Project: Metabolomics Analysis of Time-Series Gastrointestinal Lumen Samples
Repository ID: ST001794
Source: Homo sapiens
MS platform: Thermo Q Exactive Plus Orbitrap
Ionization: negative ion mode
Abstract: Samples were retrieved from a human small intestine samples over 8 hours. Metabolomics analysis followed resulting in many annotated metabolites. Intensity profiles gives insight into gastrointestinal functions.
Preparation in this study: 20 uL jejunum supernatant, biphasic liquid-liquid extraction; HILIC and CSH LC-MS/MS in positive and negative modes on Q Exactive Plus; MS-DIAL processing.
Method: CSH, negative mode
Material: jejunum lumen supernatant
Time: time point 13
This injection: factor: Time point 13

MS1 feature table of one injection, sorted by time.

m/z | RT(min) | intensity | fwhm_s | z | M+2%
139.005 | 2.23 | 3.2e5 | 5 | - | -
212.051 | 2.23 | 1.8e5 | 12 | - | -
215.003 | 2.24 | 3.5e5 | 21 | - | -
563.314 | 2.24 | 9.9e4 | 3 | - | -
292.890 | 2.25 | 2.9e5 | 22 | - | -
311.167 | 2.25 | 2.4e5 | 19 | - | -
135.034 | 2.25 | 2.1e5 | 11 | - | -
214.065 | 2.25 | 1.5e5 | 6 | - | -
358.945 | 2.25 | 1.2e5 | 4 | - | -
197.047 | 2.25 | 1.0e5 | 19 | - | -
268.900 | 2.25 | 1.2e5 | 6 | - | -
194.905 | 2.25 | 9.9e4 | 12 | - | -
116.971 | 2.26 | 2.2e5 | 6 | - | -
336.909 | 2.26 | 1.1e5 | 4 | - | -
316.922 | 2.26 | 1.1e5 | 4 | - | -
352.928 | 2.26 | 1.0e5 | 7 | - | -
364.888 | 2.26 | 9.6e4 | 3 | - | -
336.963 | 2.26 | 9.6e4 | 4 | - | -
212.126 | 2.28 | 5.8e5 | 3 | - | -
212.048 | 2.28 | 1.4e5 | 3 | - | -
226.089 | 2.28 | 1.0e5 | 4 | - | -
474.852 | 2.28 | 8.9e4 | 8 | - | -
118.968 | 2.29 | 9.2e4 | 4 | - | -
118.028 | 2.30 | 1.0e5 | 3 | - | -
213.018 | 2.30 | 1.2e5 | 8 | - | -
137.026 | 2.31 | 3.8e5 | 3 | - | -
237.870 | 2.31 | 1.1e5 | 3 | - | -
212.055 | 2.32 | 3.4e5 | 16 | - | -
256.359 | 2.32 | 3.5e5 | 4 | - | -
608.391 | 2.32 | 2.9e5 | 4 | - | -
212.926 | 2.32 | 2.8e5 | 6 | - | -
211.226 | 2.32 | 2.6e5 | 9 | - | -
315.187 | 2.32 | 2.3e5 | 4 | - | -
495.223 | 2.32 | 2.2e5 | 5 | - | -
463.326 | 2.32 | 2.2e5 | 5 | - | -
430.199 | 2.32 | 2.0e5 | 3 | - | -
505.373 | 2.32 | 2.0e5 | 4 | - | -
431.193 | 2.32 | 1.9e5 | 4 | - | -
358.229 | 2.32 | 1.8e5 | 2 | - | -
393.283 | 2.32 | 1.6e5 | 2 | - | -
340.253 | 2.33 | 7.5e5 | 3 | - | -
354.238 | 2.33 | 6.5e5 | 3 | - | -
536.472 | 2.33 | 3.4e5 | 3 | - | -
156.996 | 2.33 | 2.4e5 | 5 | - | -
514.490 | 2.34 | 8.7e5 | 3 | - | -
356.234 | 2.34 | 6.1e5 | 3 | - | -
440.282 | 2.34 | 4.0e5 | 4 | 1 | -
256.162 | 2.34 | 3.9e5 | 3 | - | -
319.244 | 2.34 | 3.0e5 | 4 | - | -
210.058 | 2.34 | 2.8e5 | 1 | - | -
609.438 | 2.34 | 1.4e5 | 3 | - | -
501.241 | 2.34 | 1.2e5 | 5 | - | -
301.237 | 2.35 | 8.8e5 | 3 | - | -
313.191 | 2.35 | 7.7e5 | 4 | - | -
293.175 | 2.35 | 4.8e5 | 3 | - | -
256.158 | 2.35 | 4.0e5 | 3 | - | -
254.112 | 2.35 | 3.8e5 | 4 | - | -
393.266 | 2.35 | 3.4e5 | 2 | - | -
293.248 | 2.35 | 1.5e5 | 3 | - | -
178.944 | 2.35 | 1.4e5 | 4 | - | -
465.305 | 2.35 | 1.1e5 | 2 | - | -
429.196 | 2.35 | 8.6e5 | 5 | - | -
141.000 | 2.35 | 8.5e5 | 53 | - | -
413.221 | 2.35 | 4.4e5 | 4 | - | -
615.455 | 2.35 | 3.9e5 | 3 | - | -
406.320 | 2.35 | 1.4e5 | 3 | - | -
419.237 | 2.36 | 7.8e5 | 4 | - | -
384.310 | 2.36 | 6.4e5 | 3 | - | -
283.263 | 2.36 | 5.3e5 | 28 | - | -
377.227 | 2.36 | 2.5e5 | 4 | - | -
305.247 | 2.37 | 7.2e5 | 3 | - | -
360.266 | 2.37 | 5.0e5 | 2 | - | -
405.222 | 2.37 | 1.2e5 | 5 | - | -
339.213 | 2.38 | 1.7e5 | 5 | - | -
358.150 | 2.39 | 2.0e5 | 18 | - | -
292.890 | 2.40 | 2.7e5 | 10 | - | -
116.927 | 2.40 | 1.9e5 | 3 | - | -
325.183 | 2.40 | 1.6e5 | 7 | - | -
213.020 | 2.40 | 1.4e5 | 4 | - | -
246.980 | 2.40 | 1.4e5 | 7 | - | -
445.220 | 2.40 | 1.3e5 | 8 | - | -
212.043 | 2.40 | 1.2e5 | 5 | - | -
175.952 | 2.40 | 1.1e5 | 1 | - | -
601.409 | 2.40 | 9.5e4 | 4 | - | -
124.967 | 2.41 | 1.3e5 | 3 | - | -
358.945 | 2.41 | 1.2e5 | 7 | - | -
220.019 | 2.41 | 1.2e5 | 3 | - | -
137.026 | 2.42 | 3.3e5 | 4 | - | -
314.927 | 2.42 | 2.6e5 | 10 | - | -
469.264 | 2.42 | 1.9e5 | 9 | - | -
292.945 | 2.42 | 1.8e5 | 7 | - | -
336.909 | 2.42 | 9.0e4 | 7 | - | -
127.000 | 2.43 | 3.4e5 | 11 | - | -
353.086 | 2.43 | 1.8e5 | 9 | - | -
212.048 | 2.43 | 1.5e5 | 2 | - | -
364.888 | 2.43 | 1.1e5 | 3 | - | -
199.169 | 2.43 | 1.0e5 | 4 | - | -
336.963 | 2.43 | 9.5e4 | 4 | - | -
286.911 | 2.44 | 6.6e5 | 9 | - | -
288.908 | 2.44 | 2.9e5 | 10 | - | -
233.923 | 2.44 | 2.2e5 | 9 | - | -
396.929 | 2.44 | 1.5e5 | 8 | - | -
287.910 | 2.44 | 1.3e5 | 8 | - | -
352.928 | 2.44 | 1.1e5 | 5 | - | -
144.973 | 2.44 | 1.1e5 | 3 | - | -
209.933 | 2.45 | 1.5e5 | 9 | - | -
234.920 | 2.45 | 3.2e5 | 10 | - | -
215.003 | 2.45 | 3.2e5 | 10 | - | -
276.942 | 2.45 | 1.0e5 | 9 | - | -
197.047 | 2.45 | 1.0e5 | 4 | - | -
212.055 | 2.46 | 3.2e5 | 5 | - | -
116.971 | 2.46 | 2.5e5 | 7 | - | -
409.243 | 2.46 | 9.6e4 | 4 | - | -
116.933 | 2.46 | 9.6e4 | 3 | - | -
157.085 | 2.46 | 8.9e4 | 7 | - | -
374.893 | 2.46 | 1.7e5 | 8 | - | -
202.986 | 2.46 | 1.5e5 | 8 | - | -
114.935 | 2.46 | 1.1e5 | 5 | - | -
299.005 | 2.47 | 1.3e5 | 5 | - | -
297.996 | 2.47 | 1.1e5 | 4 | - | -
171.138 | 2.48 | 1.3e5 | 4 | - | -
213.020 | 2.48 | 1.3e5 | 4 | - | -
200.948 | 2.48 | 1.1e5 | 7 | - | -
262.020 | 2.48 | 1.6e5 | 9 | - | -
418.912 | 2.48 | 1.1e5 | 7 | - | -
236.970 | 2.48 | 1.1e5 | 6 | - | -
310.901 | 2.49 | 2.3e5 | 9 | - | -
212.100 | 2.49 | 1.6e5 | 5 | - | -
414.886 | 2.49 | 1.3e5 | 7 | - | -
312.897 | 2.49 | 1.1e5 | 3 | - | -
232.978 | 2.50 | 3.7e5 | 11 | - | -
218.005 | 2.50 | 1.3e5 | 7 | - | -
223.019 | 2.50 | 1.3e5 | 7 | - | -
284.266 | 2.50 | 1.1e5 | 3 | - | -
434.860 | 2.50 | 9.2e4 | 7 | - | -
297.152 | 2.50 | 1.0e5 | 3 | - | -
336.080 | 2.50 | 9.2e4 | 2 | - | -
213.133 | 2.51 | 1.3e5 | 3 | - | -
365.245 | 2.52 | 6.2e5 | 3 | 1 | -
212.092 | 2.52 | 3.7e5 | 4 | - | -
375.274 | 2.52 | 2.4e5 | 3 | - | -
143.106 | 2.52 | 1.6e5 | 9 | - | -
166.031 | 2.52 | 1.6e5 | 11 | - | -
210.058 | 2.52 | 1.5e5 | 10 | - | -
148.111 | 2.52 | 1.4e5 | 7 | - | -
393.283 | 2.52 | 1.4e5 | 3 | - | -
118.028 | 2.52 | 1.3e5 | 2 | - | -
116.024 | 2.52 | 1.0e5 | 2 | - | -
137.026 | 2.53 | 3.7e5 | 4 | - | -
135.034 | 2.53 | 1.9e5 | 9 | - | -
215.008 | 2.53 | 1.1e5 | 10 | - | -
505.374 | 2.53 | 3.0e5 | 2 | - | -
382.230 | 2.54 | 5.6e5 | 5 | - | -
288.291 | 2.54 | 5.1e5 | 2 | - | -
439.236 | 2.54 | 4.8e5 | 2 | - | -
365.230 | 2.54 | 4.6e5 | 5 | - | -
341.203 | 2.54 | 2.9e5 | 2 | - | -
347.256 | 2.54 | 2.9e5 | 3 | - | -
445.253 | 2.55 | 9.1e5 | 6 | 1 | -
419.282 | 2.55 | 4.9e5 | 4 | - | -
293.175 | 2.55 | 4.4e5 | 6 | - | -
176.948 | 2.56 | 6.7e5 | 8 | - | -
457.208 | 2.56 | 5.2e5 | 3 | - | -
328.256 | 2.56 | 2.5e5 | 4 | - | -
319.221 | 2.57 | 2.7e5 | 2 | - | -
321.240 | 2.57 | 2.2e5 | 5 | - | -
317.224 | 2.57 | 9.0e5 | 4 | - | -
304.214 | 2.57 | 3.4e5 | 3 | - | -
140.876 | 2.57 | 2.5e5 | 2 | - | -
345.260 | 2.58 | 9.6e5 | 2 | - | -
466.297 | 2.59 | 7.8e5 | 5 | - | -
279.952 | 2.59 | 7.1e5 | 5 | - | -
304.210 | 2.60 | 4.4e5 | 6 | - | -
339.231 | 2.60 | 6.2e5 | 3 | - | -
456.214 | 2.61 | 2.8e5 | 2 | - | -
139.005 | 2.63 | 3.2e5 | 5 | - | -
352.928 | 2.64 | 9.8e4 | 2 | - | -
314.927 | 2.65 | 3.3e5 | 35 | - | -
262.020 | 2.65 | 1.6e5 | 8 | - | -
653.404 | 2.65 | 2.4e5 | 3 | - | -
137.026 | 2.66 | 3.4e5 | 5 | - | -
211.226 | 2.66 | 1.9e5 | 3 | - | -
116.927 | 2.66 | 1.6e5 | 7 | - | -
365.245 | 2.66 | 1.5e5 | 2 | - | -
214.065 | 2.66 | 1.2e5 | 6 | - | -
375.273 | 2.66 | 1.0e5 | 3 | - | -
227.200 | 2.66 | 9.0e4 | 12 | - | -
381.008 | 2.67 | 9.9e4 | 4 | - | -
353.087 | 2.68 | 1.6e5 | 8 | - | -
202.944 | 2.68 | 1.4e5 | 8 | - | -
212.044 | 2.68 | 1.2e5 | 5 | - | -
135.034 | 2.69 | 2.0e5 | 4 | - | -
414.886 | 2.69 | 1.6e5 | 7 | - | -
401.289 | 2.70 | 4.5e5 | 3 | 1 | -
213.089 | 2.70 | 1.4e5 | 4 | - | -
551.357 | 2.70 | 1.1e5 | 3 | - | -
144.973 | 2.71 | 1.2e5 | 4 | - | -
173.956 | 2.72 | 3.9e5 | 26 | - | -
246.980 | 2.72 | 1.6e5 | 10 | - | -
116.971 | 2.73 | 2.2e5 | 9 | - | -
399.219 | 2.73 | 1.2e5 | 2 | - | -
175.952 | 2.73 | 1.1e5 | 3 | - | -
142.977 | 2.73 | 2.1e5 | 9 | - | -
209.933 | 2.73 | 1.4e5 | 6 | - | -
142.039 | 2.73 | 1.2e5 | 2 | - | -
143.106 | 2.74 | 1.7e5 | 9 | - | -
754.501 | 2.74 | 9.1e4 | 4 | - | -
146.023 | 2.75 | 9.4e4 | 12 | - | -
137.026 | 2.76 | 3.2e5 | 5 | - | -
374.893 | 2.76 | 1.9e5 | 10 | - | -
213.020 | 2.76 | 1.3e5 | 10 | - | -
201.024 | 2.76 | 1.3e5 | 6 | - | -
496.888 | 2.76 | 1.0e5 | 12 | - | -
639.267 | 2.76 | 9.3e5 | 3 | 1 | 38
215.081 | 2.76 | 1.0e5 | 2 | - | -
116.325 | 2.77 | 4.7e5 | 3 | - | -
797.576 | 2.77 | 3.0e5 | 3 | 1 | -
116.328 | 2.77 | 2.8e5 | 3 | - | -
523.261 | 2.77 | 2.3e5 | 3 | 1 | -
135.034 | 2.77 | 2.0e5 | 5 | - | -
116.576 | 2.77 | 1.3e5 | 3 | - | -
547.306 | 2.78 | 4.7e5 | 3 | 1 | -
650.353 | 2.78 | 2.7e5 | 3 | 1 | -
212.051 | 2.78 | 2.2e5 | 10 | - | -
212.099 | 2.78 | 2.1e5 | 4 | - | -
563.286 | 2.78 | 1.6e5 | 2 | - | -
116.024 | 2.78 | 1.2e5 | 4 | - | -
141.000 | 2.79 | 6.5e5 | 5 | 1 | -
310.901 | 2.80 | 2.7e5 | 24 | - | -
148.111 | 2.80 | 1.6e5 | 3 | - | -
460.240 | 2.80 | 1.6e5 | 3 | - | -
124.967 | 2.80 | 1.2e5 | 2 | - | -
156.942 | 2.81 | 2.5e5 | 16 | - | -
673.391 | 2.81 | 2.5e5 | 3 | 1 | -
921.487 | 2.81 | 1.3e5 | 2 | - | -
297.996 | 2.81 | 1.0e5 | 5 | - | -
212.055 | 2.82 | 3.7e5 | 14 | - | -
155.945 | 2.82 | 3.4e5 | 26 | - | -
199.169 | 2.82 | 1.4e5 | 2 | - | -
121.028 | 2.82 | 9.7e4 | 6 | - | -
135.034 | 2.82 | 1.8e5 | 5 | - | -
394.261 | 2.82 | 1.4e5 | 5 | - | -
391.261 | 2.83 | 6.3e5 | 3 | 1 | 30
505.334 | 2.83 | 3.0e5 | 3 | - | -
401.289 | 2.83 | 2.4e5 | 2 | - | -
403.305 | 2.83 | 1.3e5 | 3 | - | -
601.521 | 2.83 | 1.1e5 | 2 | - | -
351.250 | 2.84 | 6.6e5 | 3 | 1 | -
365.235 | 2.84 | 4.6e5 | 3 | 1 | 38
443.212 | 2.84 | 2.1e5 | 4 | - | -
327.206 | 2.84 | 1.1e5 | 3 | - | -
337.235 | 2.85 | 1.3e5 | 3 | - | -
137.026 | 2.85 | 3.2e5 | 2 | - | -
212.096 | 2.85 | 2.3e5 | 6 | - | -
305.022 | 2.85 | 1.1e5 | 4 | - | -
209.933 | 2.86 | 2.1e5 | 4 | - | -
213.022 | 2.87 | 1.5e5 | 6 | - | -
268.900 | 2.87 | 1.2e5 | 14 | - | -
288.908 | 2.88 | 3.3e5 | 25 | - | -
226.090 | 2.88 | 1.0e5 | 4 | - | -
232.978 | 2.88 | 3.5e5 | 26 | - | -
212.926 | 2.88 | 3.0e5 | 3 | - | -
211.226 | 2.88 | 2.7e5 | 2 | - | -
262.020 | 2.88 | 1.9e5 | 14 | - | -
414.886 | 2.88 | 1.5e5 | 6 | - | -
157.085 | 2.88 | 1.0e5 | 3 | - | -
242.175 | 2.89 | 7.5e5 | 3 | 1 | -
213.133 | 2.89 | 1.3e5 | 15 | - | -
175.952 | 2.90 | 1.1e5 | 7 | - | -
212.102 | 2.90 | 1.1e5 | 4 | - | -
312.897 | 2.90 | 1.0e5 | 6 | - | -
212.042 | 2.90 | 1.0e5 | 4 | - | -
307.263 | 2.90 | 3.9e5 | 3 | 1 | -
137.026 | 2.90 | 3.7e5 | 11 | - | -
286.911 | 2.91 | 7.2e5 | 24 | - | -
212.099 | 2.91 | 1.5e5 | 5 | - | -
276.942 | 2.91 | 1.2e5 | 6 | - | -
370.867 | 2.91 | 1.1e5 | 14 | - | -
214.065 | 2.92 | 1.3e5 | 4 | - | -
292.945 | 2.93 | 1.7e5 | 10 | - | -
159.974 | 2.93 | 1.4e5 | 5 | - | -
141.000 | 2.93 | 7.0e5 | 11 | - | -
265.147 | 2.93 | 9.8e4 | 4 | - | -
136.935 | 2.93 | 9.5e4 | 3 | - | -
605.404 | 2.94 | 7.1e5 | 2 | 1 | -
445.220 | 2.94 | 2.6e5 | 12 | - | -
474.852 | 2.94 | 9.6e4 | 2 | - | -
366.992 | 2.94 | 9.1e4 | 3 | - | -
389.289 | 2.95 | 5.1e5 | 3 | 1 | -
355.321 | 2.95 | 3.8e5 | 6 | 1 | -
234.920 | 2.95 | 3.2e5 | 25 | - | -
212.045 | 2.95 | 1.1e5 | 2 | - | -
353.305 | 2.95 | 9.7e4 | 2 | - | -
210.930 | 2.96 | 5.8e5 | 25 | - | -
364.888 | 2.96 | 1.2e5 | 9 | - | -
116.971 | 2.98 | 1.7e5 | 15 | - | -
381.336 | 2.98 | 5.0e5 | 6 | - | -
479.318 | 2.98 | 2.9e5 | 3 | 1 | -
470.267 | 2.98 | 9.2e4 | 3 | - | -
212.021 | 2.99 | 4.5e5 | 4 | - | -
233.923 | 2.99 | 2.3e5 | 16 | - | -
287.910 | 2.99 | 1.3e5 | 4 | - | -
215.003 | 3.00 | 3.9e5 | 15 | - | -
292.890 | 3.00 | 3.0e5 | 26 | - | -
409.243 | 3.00 | 1.5e5 | 12 | - | -
213.136 | 3.00 | 1.3e5 | 5 | - | -
447.217 | 3.00 | 1.3e5 | 4 | - | -
548.414 | 3.00 | 1.0e5 | 1 | - | -
284.989 | 3.00 | 9.5e4 | 6 | - | -
434.860 | 3.00 | 8.9e4 | 17 | - | -
336.909 | 3.02 | 1.4e5 | 9 | - | -
157.122 | 3.03 | 6.8e5 | 4 | - | -
439.282 | 3.03 | 2.6e5 | 1 | - | -
279.232 | 3.04 | 2.5e5 | 29 | - | -
135.034 | 3.04 | 2.5e5 | 15 | - | -
299.005 | 3.04 | 1.9e5 | 15 | - | -
344.134 | 3.04 | 1.7e5 | 3 | - | -
418.911 | 3.04 | 1.6e5 | 7 | - | -
236.970 | 3.04 | 1.6e5 | 3 | - | -
695.561 | 3.04 | 6.1e5 | 3 | 1 | -
293.175 | 3.04 | 5.4e5 | 4 | 1 | -
506.375 | 3.04 | 4.6e5 | 4 | - | -
461.248 | 3.04 | 3.4e5 | 2 | - | -
276.942 | 3.04 | 2.1e5 | 3 | - | -
172.952 | 3.04 | 9.1e4 | 16 | - | -
386.290 | 3.05 | 8.1e5 | 3 | 1 | -
254.960 | 3.05 | 3.0e5 | 20 | - | -
298.129 | 3.05 | 2.2e5 | 3 | - | -
358.150 | 3.06 | 5.7e5 | 3 | - | -
393.283 | 3.06 | 3.5e5 | 5 | - | -
358.945 | 3.06 | 2.9e5 | 3 | - | -
396.929 | 3.06 | 2.2e5 | 11 | - | -
440.948 | 3.06 | 1.0e5 | 3 | - | -
491.357 | 3.06 | 5.1e5 | 4 | 1 | -
449.311 | 3.06 | 4.7e5 | 4 | 1 | -
369.299 | 3.06 | 2.9e5 | 3 | - | -
383.264 | 3.06 | 2.1e5 | 3 | - | -
336.963 | 3.06 | 1.2e5 | 8 | - | -
316.103 | 3.07 | 1.5e5 | 3 | - | -
174.952 | 3.08 | 9.5e5 | 8 | - | -
292.890 | 3.08 | 2.4e5 | 6 | - | -
166.031 | 3.08 | 2.2e5 | 14 | - | -
369.278 | 3.08 | 2.0e5 | 1 | - | -
215.003 | 3.09 | 3.7e5 | 6 | - | -
226.090 | 3.09 | 1.1e5 | 7 | - | -
135.034 | 3.10 | 2.0e5 | 2 | - | -
508.341 | 3.10 | 1.1e5 | 2 | - | -
469.264 | 3.10 | 3.8e5 | 8 | - | -
288.908 | 3.10 | 3.0e5 | 5 | - | -
220.019 | 3.10 | 1.8e5 | 6 | - | -
334.105 | 3.10 | 1.3e5 | 3 | - | -
304.214 | 3.10 | 1.2e5 | 3 | - | -
142.977 | 3.10 | 1.2e5 | 5 | - | -
210.930 | 3.11 | 6.0e5 | 6 | - | -
945.484 | 3.11 | 5.4e5 | 2 | 1 | -
445.220 | 3.11 | 4.2e5 | 5 | - | -
173.956 | 3.11 | 3.5e5 | 6 | - | -
325.183 | 3.11 | 3.2e5 | 21 | - | -
137.026 | 3.11 | 3.1e5 | 2 | - | -
232.978 | 3.11 | 2.8e5 | 7 | - | -
394.261 | 3.11 | 2.0e5 | 4 | - | -
364.888 | 3.11 | 1.1e5 | 4 | - | -
121.028 | 3.11 | 1.1e5 | 3 | - | -
287.910 | 3.11 | 9.2e4 | 4 | - | -
370.867 | 3.12 | 1.1e5 | 4 | - | -
399.346 | 3.13 | 9.2e5 | 5 | 1 | -
212.926 | 3.13 | 3.1e5 | 6 | - | -
211.225 | 3.13 | 2.7e5 | 6 | - | -
212.051 | 3.13 | 2.0e5 | 5 | - | -
212.099 | 3.13 | 1.7e5 | 5 | - | -
116.927 | 3.13 | 1.3e5 | 4 | - | -
286.911 | 3.13 | 6.0e5 | 5 | - | -
234.920 | 3.13 | 3.0e5 | 6 | - | -
135.034 | 3.13 | 2.1e5 | 3 | - | -
383.352 | 3.13 | 1.8e5 | 3 | - | -
409.243 | 3.13 | 1.7e5 | 6 | - | -
447.217 | 3.13 | 1.7e5 | 5 | - | -
268.900 | 3.13 | 1.2e5 | 4 | - | -
335.076 | 3.14 | 2.6e5 | 6 | - | -
310.901 | 3.14 | 2.4e5 | 6 | - | -
213.134 | 3.14 | 1.6e5 | 15 | - | -
333.279 | 3.14 | 1.5e5 | 3 | - | -
446.222 | 3.14 | 1.2e5 | 5 | - | -
469.210 | 3.14 | 9.4e4 | 4 | - | -
493.334 | 3.16 | 4.4e5 | 2 | 1 | -
427.232 | 3.16 | 3.8e5 | 3 | - | -
156.942 | 3.16 | 2.2e5 | 6 | - | -
213.017 | 3.16 | 9.5e4 | 5 | - | -
393.294 | 3.16 | 3.7e5 | 23 | - | -
212.055 | 3.16 | 3.2e5 | 7 | - | -
218.005 | 3.16 | 1.4e5 | 6 | - | -
116.971 | 3.16 | 1.3e5 | 6 | - | -
470.267 | 3.16 | 1.1e5 | 2 | - | -
445.353 | 3.16 | 1.1e5 | 3 | - | -
373.313 | 3.16 | 9.9e4 | 10 | - | -
215.081 | 3.16 | 9.7e4 | 6 | - | -
491.357 | 3.17 | 5.4e5 | 3 | 1 | -
449.311 | 3.17 | 5.1e5 | 3 | 1 | -
210.058 | 3.17 | 2.8e5 | 4 | - | -
414.886 | 3.17 | 1.7e5 | 4 | - | -
